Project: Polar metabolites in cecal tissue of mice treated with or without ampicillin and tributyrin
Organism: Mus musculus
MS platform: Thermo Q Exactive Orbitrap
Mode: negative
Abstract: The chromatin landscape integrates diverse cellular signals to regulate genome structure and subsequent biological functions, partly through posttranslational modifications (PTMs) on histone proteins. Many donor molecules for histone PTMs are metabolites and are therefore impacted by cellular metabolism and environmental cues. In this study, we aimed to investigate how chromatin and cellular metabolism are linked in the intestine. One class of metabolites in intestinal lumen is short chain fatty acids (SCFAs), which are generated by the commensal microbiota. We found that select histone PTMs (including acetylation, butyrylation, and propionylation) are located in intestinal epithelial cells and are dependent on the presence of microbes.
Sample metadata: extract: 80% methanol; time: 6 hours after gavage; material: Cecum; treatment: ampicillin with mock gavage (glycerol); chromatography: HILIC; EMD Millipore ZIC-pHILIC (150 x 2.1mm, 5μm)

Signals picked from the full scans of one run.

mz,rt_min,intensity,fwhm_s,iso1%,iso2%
128.010,16.52,5.5e5,27,-,-
112.986,16.52,4.6e5,92,-,-
333.059,16.56,9.0e5,14,10,-
101.024,16.59,1.4e6,18,4,1
145.014,16.62,2.5e6,16,6,1
106.041,16.65,6.0e5,10,-,-
254.981,16.69,1.1e6,23,8,5
96.970,16.75,1.9e7,34,-,-
194.946,16.75,4.1e6,15,-,-
78.959,16.75,3.6e6,32,-,-
176.936,16.75,2.6e6,15,-,-
259.022,16.75,5.4e5,15,7,-
292.923,16.75,4.5e5,13,-,-
445.053,16.76,5.7e5,15,12,3
601.139,16.76,4.5e5,17,21,6
273.007,16.78,4.7e5,17,12,-
182.997,16.88,6.1e5,15,5,-
763.191,16.88,4.0e6,19,28,9
861.169,16.88,4.5e5,19,28,9
711.220,16.91,4.1e6,15,28,8
665.215,16.91,3.9e6,17,27,8
133.014,17.00,8.1e7,17,4,1
115.004,17.00,6.1e6,19,5,1
71.014,17.00,1.1e6,19,5,-
106.041,17.03,5.1e5,11,-,-
505.988,17.17,1.3e6,19,12,4
535.037,17.17,4.9e5,17,17,5
565.048,17.26,6.0e6,14,18,5
112.052,17.29,4.5e5,41,5,5
362.051,17.35,5.6e5,18,13,2
207.014,17.39,1.3e6,21,7,-
135.030,17.42,5.4e6,25,4,1
314.019,17.48,1.5e6,23,9,5
223.046,17.52,5.3e5,17,8,-
195.992,17.58,1.8e6,17,5,5
124.007,17.58,9.7e5,17,-,-
152.002,17.58,6.9e5,16,-,-
184.985,17.77,6.3e5,25,-,-
191.020,17.81,1.1e6,64,-,-
209.030,17.84,1.5e6,23,6,-
535.085,17.91,7.1e5,16,38,-
259.013,18.07,4.8e5,13,7,4
633.127,18.17,5.2e5,11,26,9
611.145,18.26,2.3e7,15,26,10
649.101,18.26,1.9e6,17,27,17
305.068,18.29,1.4e6,15,21,-
88.988,18.29,6.1e5,17,2,-
687.057,18.29,6.9e5,15,28,25
129.019,18.32,5.8e5,17,6,-
469.204,18.32,7.9e5,9,20,5
725.013,18.32,4.3e5,13,35,33
173.009,18.35,9.5e5,15,6,-
96.960,18.51,2.5e6,18,-,-
128.960,18.68,1.7e7,29,2,8
123.981,18.68,4.6e5,31,-,-
191.020,18.71,2.7e6,21,7,-
95.986,18.71,6.1e5,31,-,-
266.871,18.71,5.8e5,22,4,25
100.965,18.74,9.7e5,29,-,-
116.960,18.74,4.1e5,31,-,-
250.898,18.84,4.1e5,14,3,15
128.010,18.90,1.1e6,48,-,-
106.041,18.90,4.2e5,6,-,-
234.924,18.94,6.3e5,16,4,8
112.986,19.13,5.4e7,29,2,1
218.950,19.13,2.1e6,21,-,-
248.960,19.13,1.4e6,19,-,-
220.965,19.13,6.8e5,21,4,-
286.937,19.13,6.5e5,19,-,-
258.942,19.13,5.0e5,19,-,-
316.948,19.13,5.0e5,17,-,-
288.953,19.13,4.6e5,19,-,-
84.991,19.16,8.1e6,31,1,1
152.978,19.16,2.6e6,23,-,-
180.973,19.16,1.3e6,25,4,-
190.955,19.16,9.6e5,21,-,-
84.009,19.16,4.2e5,141,-,-
56.996,19.19,1.4e6,29,-,-
100.986,19.19,7.4e5,33,-,-
108.007,19.19,3.8e5,27,-,-
145.098,19.22,1.1e6,23,-,-
128.010,19.61,1.4e6,462,4,-
173.104,19.61,1.3e6,24,7,-
194.906,20.54,5.6e5,113,-,-
116.929,20.64,1.7e6,149,-,-
61.988,22.96,8.6e5,535,-,-
158.978,25.08,5.8e5,426,-,-
178.978,26.71,4.7e5,273,-,-
106.041,28.38,1.5e6,20,-,-
107.036,28.38,4.1e5,20,-,-
61.988,28.57,4.6e5,14,-,-
88.040,28.61,4.2e5,16,-,-
88.040,28.74,5.0e5,10,-,-
106.041,29.07,1.9e6,8,6,-
83.025,29.07,4.9e5,14,-,-
107.036,29.07,3.9e5,8,-,-
61.988,29.46,4.8e5,61,-,-
